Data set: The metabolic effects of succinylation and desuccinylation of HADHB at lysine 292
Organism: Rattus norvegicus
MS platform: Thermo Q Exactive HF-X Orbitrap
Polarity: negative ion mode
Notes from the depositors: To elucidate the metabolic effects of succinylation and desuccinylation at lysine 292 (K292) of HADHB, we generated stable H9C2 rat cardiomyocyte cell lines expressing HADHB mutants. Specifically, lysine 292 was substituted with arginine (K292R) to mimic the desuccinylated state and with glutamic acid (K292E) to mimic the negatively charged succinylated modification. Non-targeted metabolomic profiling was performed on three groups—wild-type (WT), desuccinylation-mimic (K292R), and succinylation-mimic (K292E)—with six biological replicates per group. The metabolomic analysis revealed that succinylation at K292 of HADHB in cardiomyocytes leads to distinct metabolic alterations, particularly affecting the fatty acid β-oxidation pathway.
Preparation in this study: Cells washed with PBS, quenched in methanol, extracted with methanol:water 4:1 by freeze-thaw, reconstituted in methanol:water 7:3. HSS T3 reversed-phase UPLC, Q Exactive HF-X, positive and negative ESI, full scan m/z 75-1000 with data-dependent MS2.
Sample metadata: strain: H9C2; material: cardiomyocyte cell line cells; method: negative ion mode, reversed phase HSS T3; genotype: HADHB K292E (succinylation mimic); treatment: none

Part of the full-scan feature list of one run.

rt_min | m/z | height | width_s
5.46 | 229.143 | 1.4e7 | 4
5.48 | 411.306 | 5.4e7 | 4
5.48 | 197.020 | 7.0e6 | 9
5.49 | 87.008 | 1.0e7 | 47
5.51 | 249.113 | 1.0e7 | 4
5.53 | 129.091 | 1.7e7 | 4
5.53 | 199.097 | 6.6e6 | 5
5.54 | 256.191 | 5.7e6 | 4
5.55 | 261.112 | 6.6e7 | 4
5.55 | 217.123 | 6.6e6 | 4
5.58 | 241.144 | 2.3e7 | 4
5.58 | 197.154 | 8.1e6 | 4
5.58 | 78.958 | 6.5e6 | 6
5.59 | 183.102 | 8.2e7 | 4
5.59 | 139.111 | 2.6e7 | 4
5.59 | 221.081 | 1.4e7 | 6
5.59 | 297.047 | 6.5e6 | 4
5.61 | 213.149 | 7.0e6 | 4
5.65 | 215.129 | 1.3e7 | 4
5.69 | 217.122 | 5.5e6 | 5
5.70 | 199.133 | 1.1e7 | 10
5.71 | 297.047 | 2.2e7 | 4
5.71 | 223.028 | 1.5e7 | 5
5.74 | 251.128 | 7.6e6 | 8
5.74 | 249.113 | 7.2e6 | 5
5.74 | 309.134 | 6.6e6 | 5
5.75 | 315.180 | 6.7e6 | 5
5.78 | 197.118 | 2.5e7 | 4
5.78 | 153.128 | 6.4e6 | 5
5.80 | 89.023 | 3.4e7 | 28
5.82 | 243.160 | 1.7e7 | 4
5.84 | 197.020 | 2.0e7 | 5
5.85 | 241.144 | 8.0e6 | 5
5.88 | 143.107 | 1.9e7 | 5
5.88 | 270.207 | 1.5e7 | 4
5.88 | 276.159 | 1.0e7 | 4
5.88 | 234.976 | 5.4e6 | 65
5.89 | 239.059 | 1.6e9 | 4
5.89 | 223.028 | 9.2e8 | 4
5.89 | 275.036 | 1.9e7 | 5
5.89 | 299.080 | 1.2e7 | 4
5.89 | 241.040 | 1.1e7 | 4
5.89 | 226.024 | 1.1e7 | 4
5.89 | 285.207 | 1.0e7 | 9
5.89 | 91.021 | 8.9e6 | 4
5.89 | 313.078 | 6.5e6 | 4
5.92 | 163.075 | 2.2e7 | 4
5.92 | 206.117 | 1.3e7 | 4
5.93 | 761.579 | 1.3e7 | 22
5.94 | 253.144 | 3.9e7 | 4
5.94 | 209.154 | 2.9e7 | 3
5.97 | 509.284 | 2.7e7 | 6
5.98 | 411.305 | 1.1e9 | 6
5.98 | 823.622 | 4.2e8 | 4
5.98 | 447.281 | 1.2e8 | 6
5.98 | 471.325 | 6.7e7 | 6
5.98 | 91.513 | 1.5e7 | 4
5.98 | 845.596 | 1.5e7 | 5
5.98 | 410.300 | 1.5e7 | 6
5.98 | 822.608 | 1.3e7 | 4
5.98 | 91.624 | 1.0e7 | 4
5.98 | 102.825 | 8.8e6 | 6
5.98 | 474.299 | 7.8e6 | 5
5.98 | 114.933 | 6.4e6 | 92
5.98 | 102.829 | 5.8e6 | 5
5.98 | 511.228 | 5.6e6 | 4
5.98 | 91.516 | 5.6e6 | 3
5.99 | 116.928 | 1.2e8 | 103
5.99 | 117.928 | 1.4e7 | 93
5.99 | 325.201 | 6.5e6 | 4
6.02 | 161.059 | 1.5e7 | 5
6.02 | 146.036 | 8.8e6 | 5
6.02 | 249.113 | 5.4e6 | 5
6.03 | 556.420 | 8.5e6 | 3
6.03 | 493.310 | 7.2e6 | 9
6.04 | 144.110 | 1.2e9 | 4
6.04 | 143.107 | 7.0e7 | 5
6.04 | 204.132 | 5.7e6 | 4
6.05 | 225.149 | 1.1e7 | 5
6.05 | 226.113 | 9.1e6 | 5
6.09 | 213.149 | 7.0e6 | 9
6.12 | 177.092 | 2.0e7 | 5
6.14 | 293.175 | 2.2e7 | 5
6.14 | 257.176 | 8.8e6 | 5
6.14 | 236.105 | 7.2e6 | 4
6.15 | 167.106 | 1.4e7 | 5
6.17 | 155.107 | 9.8e6 | 5
6.19 | 221.102 | 3.4e7 | 4
6.19 | 281.125 | 1.1e7 | 4
6.24 | 87.008 | 8.2e6 | 13
6.24 | 259.097 | 7.6e6 | 6
6.24 | 299.025 | 7.1e6 | 6
6.27 | 194.082 | 5.6e6 | 6
6.29 | 395.311 | 3.3e7 | 5
6.29 | 396.313 | 1.4e7 | 4
6.29 | 455.332 | 9.6e6 | 5
6.30 | 87.044 | 8.3e6 | 7
6.34 | 489.213 | 1.5e7 | 6
6.34 | 762.586 | 9.4e6 | 31
6.34 | 149.060 | 6.1e6 | 14
6.35 | 211.133 | 1.5e8 | 4
6.35 | 239.129 | 4.7e7 | 5
6.35 | 195.138 | 2.3e7 | 5
6.35 | 167.143 | 2.0e7 | 4
6.35 | 251.128 | 1.1e7 | 6
6.35 | 154.063 | 1.1e7 | 5
6.35 | 599.317 | 8.5e6 | 38
6.37 | 526.317 | 1.2e7 | 5
6.38 | 816.576 | 8.6e6 | 27
6.38 | 227.164 | 7.7e6 | 7
6.38 | 746.508 | 7.2e6 | 51
6.38 | 436.337 | 7.1e6 | 6
6.39 | 160.141 | 6.1e8 | 6
6.39 | 157.122 | 2.7e8 | 5
6.39 | 473.220 | 5.9e7 | 5
6.39 | 761.579 | 2.0e7 | 32
6.39 | 818.596 | 1.8e7 | 29
6.39 | 524.299 | 1.7e7 | 32
6.39 | 790.559 | 1.2e7 | 30
6.39 | 722.513 | 1.2e7 | 27
6.39 | 750.542 | 8.8e6 | 25
6.39 | 792.571 | 7.1e6 | 27
6.39 | 449.174 | 6.8e6 | 5
6.39 | 574.349 | 6.2e6 | 4
6.39 | 242.144 | 6.0e6 | 6
6.39 | 464.313 | 6.0e6 | 37
6.40 | 293.175 | 1.9e7 | 5
6.40 | 299.026 | 1.2e7 | 6
6.40 | 265.144 | 8.1e6 | 6
6.40 | 844.607 | 7.4e6 | 27
6.40 | 749.527 | 7.2e6 | 29
6.42 | 498.263 | 2.8e7 | 8
6.44 | 313.237 | 1.8e7 | 10
6.44 | 249.149 | 8.7e6 | 6
6.44 | 522.284 | 6.9e6 | 39
6.47 | 87.044 | 1.3e7 | 6
6.48 | 291.123 | 1.7e8 | 5
6.48 | 371.064 | 1.0e7 | 8
6.49 | 450.263 | 1.1e7 | 9
6.49 | 293.160 | 9.9e6 | 5
6.49 | 791.562 | 5.9e6 | 28
6.50 | 278.188 | 5.6e6 | 6
6.52 | 302.234 | 2.6e7 | 6
6.53 | 552.328 | 1.7e7 | 7
6.53 | 478.294 | 5.5e6 | 8
6.54 | 84.008 | 6.2e6 | 15
6.58 | 748.525 | 1.7e7 | 28
6.59 | 395.311 | 1.5e8 | 4
6.59 | 396.313 | 6.7e7 | 4
6.59 | 455.332 | 5.0e7 | 5
6.59 | 791.624 | 1.9e7 | 3
6.59 | 792.630 | 1.6e7 | 4
6.59 | 394.304 | 1.1e7 | 4
6.59 | 431.285 | 6.9e6 | 4
6.60 | 500.276 | 9.2e7 | 7
6.60 | 524.274 | 7.1e7 | 5
6.60 | 277.179 | 1.1e7 | 5
6.60 | 235.134 | 7.5e6 | 4
6.62 | 476.279 | 8.9e6 | 10
6.64 | 536.261 | 1.8e7 | 6
6.64 | 472.315 | 1.5e7 | 6
6.64 | 499.333 | 1.4e7 | 5
6.64 | 89.024 | 1.3e7 | 7
6.64 | 315.253 | 1.1e7 | 7
6.64 | 109.083 | 7.3e6 | 7
6.65 | 436.334 | 9.1e8 | 6
6.65 | 171.138 | 8.8e7 | 6
6.65 | 873.676 | 6.0e7 | 5
6.65 | 874.689 | 5.5e7 | 5
6.65 | 134.893 | 2.8e7 | 21
6.65 | 435.330 | 2.2e7 | 6
6.65 | 84.008 | 9.3e6 | 10
6.65 | 548.364 | 9.1e6 | 7
6.65 | 432.312 | 6.1e6 | 6
6.66 | 91.021 | 2.8e7 | 6
6.66 | 314.078 | 2.3e7 | 6
6.66 | 297.047 | 1.5e7 | 6
6.66 | 93.000 | 1.2e7 | 4
6.68 | 313.079 | 8.2e7 | 6
6.68 | 485.281 | 1.9e7 | 47
6.68 | 315.074 | 1.4e7 | 6
6.71 | 526.294 | 4.1e7 | 7
6.73 | 255.232 | 3.7e7 | 6
6.73 | 461.369 | 7.3e6 | 6
6.76 | 271.228 | 6.0e7 | 7
6.76 | 367.211 | 2.3e7 | 5
6.76 | 585.541 | 1.1e7 | 5
6.78 | 388.153 | 2.6e7 | 5
6.78 | 584.531 | 1.5e7 | 5
6.78 | 583.530 | 9.4e6 | 5
6.78 | 84.008 | 7.8e6 | 3
6.79 | 452.276 | 3.8e7 | 5
6.79 | 502.294 | 5.6e6 | 10
6.81 | 319.155 | 3.7e7 | 5
6.81 | 554.347 | 2.1e7 | 5
6.81 | 295.228 | 8.9e6 | 5
6.81 | 480.307 | 5.6e6 | 5
6.83 | 277.179 | 2.4e7 | 4
6.84 | 221.153 | 7.3e7 | 5
6.84 | 248.165 | 9.0e6 | 4
6.85 | 269.211 | 8.0e7 | 7
6.86 | 187.167 | 2.9e8 | 4
6.86 | 223.027 | 1.5e7 | 10
6.86 | 185.154 | 1.3e7 | 12
6.86 | 451.031 | 7.3e6 | 10
6.86 | 186.160 | 7.3e6 | 4
6.86 | 528.309 | 6.2e6 | 7
6.89 | 233.153 | 1.4e8 | 5
6.90 | 478.294 | 3.7e7 | 9
6.90 | 293.213 | 1.4e7 | 5
6.91 | 106.040 | 2.3e7 | 5
6.91 | 84.008 | 9.5e6 | 10
6.91 | 106.980 | 5.8e6 | 29
6.91 | 580.359 | 5.4e6 | 9
6.93 | 373.044 | 6.4e7 | 5
6.93 | 436.282 | 6.0e7 | 5
6.93 | 285.243 | 6.2e6 | 5
6.94 | 283.264 | 3.1e8 | 7
6.95 | 295.122 | 4.3e7 | 5
6.95 | 279.091 | 9.8e6 | 5
6.96 | 297.242 | 2.4e7 | 7
6.98 | 473.281 | 1.7e7 | 26
6.98 | 146.996 | 1.0e7 | 19
6.98 | 330.264 | 9.1e6 | 4
7.00 | 311.294 | 2.7e7 | 7
7.01 | 84.008 | 1.2e7 | 7
7.01 | 83.024 | 6.5e6 | 4
7.03 | 433.138 | 2.3e7 | 4
7.04 | 165.040 | 1.1e8 | 4
7.04 | 149.008 | 1.5e7 | 4
7.04 | 166.039 | 1.0e7 | 4
7.04 | 462.296 | 1.0e7 | 5
7.04 | 167.037 | 7.7e6 | 4
7.04 | 283.137 | 7.6e6 | 6
7.05 | 265.147 | 5.0e7 | 14
7.05 | 295.228 | 1.1e7 | 8
7.05 | 205.159 | 6.0e6 | 4
7.06 | 199.169 | 1.4e8 | 4
7.06 | 297.152 | 1.9e7 | 13
7.06 | 253.127 | 6.1e6 | 5
7.08 | 134.894 | 6.4e7 | 13
7.08 | 158.938 | 6.0e7 | 16
7.08 | 159.938 | 7.0e6 | 16
7.08 | 213.186 | 5.9e6 | 8
7.09 | 249.149 | 2.1e7 | 4
7.10 | 250.144 | 8.5e7 | 4
7.11 | 277.164 | 1.1e8 | 4
7.11 | 106.040 | 6.9e7 | 3
7.11 | 337.185 | 4.4e7 | 4
7.11 | 313.142 | 8.0e6 | 4
7.11 | 301.165 | 6.6e6 | 4
7.14 | 299.258 | 4.1e7 | 6
7.14 | 89.023 | 1.1e7 | 6
7.18 | 311.167 | 5.0e7 | 13
7.18 | 379.314 | 4.9e7 | 5
7.18 | 380.319 | 3.1e7 | 5
7.18 | 309.173 | 2.1e7 | 11
7.18 | 439.335 | 1.2e7 | 5
7.18 | 440.341 | 7.3e6 | 5
7.21 | 297.242 | 5.1e7 | 7
7.24 | 215.198 | 7.3e7 | 5
7.24 | 543.292 | 6.7e6 | 5
7.24 | 519.250 | 6.0e6 | 4
7.26 | 353.201 | 8.3e6 | 10
7.26 | 447.062 | 6.9e6 | 9
7.28 | 271.228 | 1.0e7 | 5
7.29 | 293.178 | 2.4e7 | 10
7.29 | 199.169 | 1.3e7 | 5
7.29 | 250.144 | 1.3e7 | 5
7.29 | 89.023 | 6.9e6 | 10
7.33 | 325.183 | 4.2e7 | 15
7.34 | 106.040 | 2.0e8 | 5
7.34 | 145.051 | 1.2e7 | 3
7.34 | 83.024 | 9.6e6 | 5
7.34 | 131.035 | 7.6e6 | 3
7.34 | 130.040 | 6.0e6 | 5
7.38 | 239.059 | 5.3e7 | 3
7.38 | 223.027 | 3.1e7 | 4
7.38 | 165.040 | 1.3e7 | 4
7.42 | 106.040 | 1.2e8 | 3
7.42 | 271.228 | 2.3e7 | 6
7.42 | 107.035 | 1.4e7 | 4
7.42 | 83.024 | 9.1e6 | 3
7.43 | 229.214 | 2.2e8 | 5
7.43 | 145.050 | 1.2e7 | 3
7.43 | 131.035 | 7.0e6 | 3
7.43 | 337.205 | 6.2e6 | 8
7.44 | 227.201 | 4.9e7 | 5
7.45 | 339.198 | 2.7e7 | 15
7.50 | 89.023 | 8.3e6 | 7
7.50 | 303.232 | 7.8e6 | 4
7.50 | 119.034 | 6.5e6 | 3
7.52 | 299.025 | 8.2e6 | 9
7.53 | 106.040 | 1.5e8 | 3
7.53 | 145.050 | 1.1e7 | 3
7.53 | 83.024 | 8.5e6 | 5
7.53 | 131.035 | 6.5e6 | 4
7.54 | 253.217 | 3.3e7 | 8
7.54 | 389.289 | 1.7e7 | 4
7.54 | 365.244 | 8.0e6 | 4
7.55 | 301.218 | 5.7e6 | 4
7.57 | 429.049 | 8.2e6 | 9
7.58 | 407.248 | 1.2e7 | 5
7.59 | 279.232 | 5.1e7 | 4
7.64 | 365.244 | 2.8e7 | 4
7.64 | 131.035 | 1.0e7 | 6
7.65 | 241.216 | 5.2e7 | 5
7.65 | 389.289 | 2.6e7 | 8
7.68 | 311.258 | 7.9e6 | 5
7.69 | 145.051 | 1.2e7 | 6
7.69 | 107.043 | 9.1e6 | 5
7.69 | 130.040 | 5.5e6 | 6
7.71 | 299.027 | 7.3e6 | 6
7.72 | 325.273 | 8.7e6 | 4
7.73 | 267.233 | 6.1e6 | 8
7.76 | 106.040 | 1.5e8 | 3
7.78 | 351.185 | 3.9e7 | 5
7.79 | 165.040 | 1.9e7 | 5
7.81 | 239.059 | 4.5e7 | 5
7.81 | 223.027 | 2.6e7 | 5
7.81 | 313.079 | 1.6e7 | 5
7.82 | 106.040 | 1.4e8 | 4
7.82 | 145.051 | 9.2e6 | 4
7.82 | 83.024 | 8.4e6 | 4
7.83 | 131.035 | 1.0e7 | 4
7.83 | 89.023 | 7.5e6 | 14
7.86 | 311.294 | 1.4e7 | 5
7.91 | 585.510 | 1.6e7 | 4
7.91 | 365.245 | 1.3e7 | 5
7.92 | 107.035 | 2.9e7 | 3
7.92 | 145.050 | 2.0e7 | 3
7.92 | 131.035 | 1.8e7 | 3
7.92 | 299.258 | 1.6e7 | 6
7.92 | 157.051 | 7.1e6 | 4
7.92 | 172.062 | 6.8e6 | 4
7.92 | 133.051 | 6.2e6 | 4
7.92 | 121.051 | 6.0e6 | 4
7.92 | 90.009 | 5.7e6 | 3
7.92 | 118.040 | 5.7e6 | 4
7.93 | 255.232 | 7.4e8 | 6
7.93 | 511.472 | 2.8e7 | 5
7.93 | 339.289 | 6.7e6 | 5
7.97 | 83.024 | 7.0e6 | 2
7.98 | 239.059 | 2.2e7 | 7
7.98 | 223.028 | 1.5e7 | 8
7.98 | 119.034 | 6.8e6 | 3
8.00 | 131.035 | 1.3e7 | 3
8.00 | 157.051 | 6.1e6 | 4
8.00 | 537.487 | 6.0e6 | 6
8.01 | 281.249 | 2.7e8 | 5
8.01 | 563.504 | 5.6e6 | 3
8.02 | 165.040 | 1.5e7 | 9
8.06 | 145.051 | 1.3e7 | 4
8.06 | 130.040 | 6.0e6 | 4
8.07 | 106.040 | 1.9e8 | 4
8.07 | 83.024 | 1.1e7 | 6
8.10 | 417.321 | 1.4e7 | 5
8.10 | 393.277 | 1.0e7 | 5
8.10 | 613.544 | 6.1e6 | 5
8.21 | 145.050 | 7.2e6 | 4
8.21 | 131.035 | 7.1e6 | 3
8.23 | 323.258 | 6.1e6 | 5
8.27 | 393.277 | 2.7e7 | 5
8.27 | 417.321 | 1.9e7 | 6
8.27 | 748.527 | 1.5e7 | 15
8.27 | 722.514 | 1.3e7 | 15
8.27 | 351.288 | 8.4e6 | 4
8.27 | 342.246 | 8.2e6 | 11
8.27 | 746.509 | 8.0e6 | 15
8.27 | 750.543 | 7.2e6 | 15
8.28 | 269.249 | 5.0e7 | 5
8.33 | 296.259 | 5.5e6 | 4
8.43 | 106.040 | 1.3e8 | 6
8.43 | 107.035 | 1.2e7 | 8
8.43 | 131.035 | 7.6e6 | 3
8.43 | 145.051 | 7.5e6 | 5
8.47 | 313.079 | 2.8e7 | 4
8.47 | 165.040 | 2.1e7 | 5
8.47 | 239.059 | 1.3e7 | 6
8.47 | 91.021 | 9.5e6 | 4
8.47 | 314.078 | 7.3e6 | 5
8.51 | 106.040 | 2.2e8 | 5
8.54 | 295.263 | 8.0e6 | 5
8.55 | 269.249 | 4.8e7 | 5
8.55 | 145.051 | 1.5e7 | 5
8.55 | 131.035 | 1.0e7 | 5
8.55 | 130.040 | 7.8e6 | 5
8.55 | 157.051 | 6.0e6 | 5
8.57 | 89.023 | 7.7e6 | 18
8.61 | 83.024 | 1.2e7 | 4
8.61 | 133.051 | 6.2e6 | 3
8.66 | 567.532 | 2.7e7 | 5
8.66 | 285.270 | 1.7e7 | 8
8.66 | 283.226 | 6.1e6 | 8
8.68 | 319.240 | 6.1e6 | 4
8.68 | 283.301 | 6.1e6 | 8
8.73 | 283.265 | 8.1e8 | 8
8.73 | 309.278 | 3.0e7 | 3
8.73 | 485.281 | 2.1e7 | 6
8.73 | 239.059 | 1.7e7 | 3
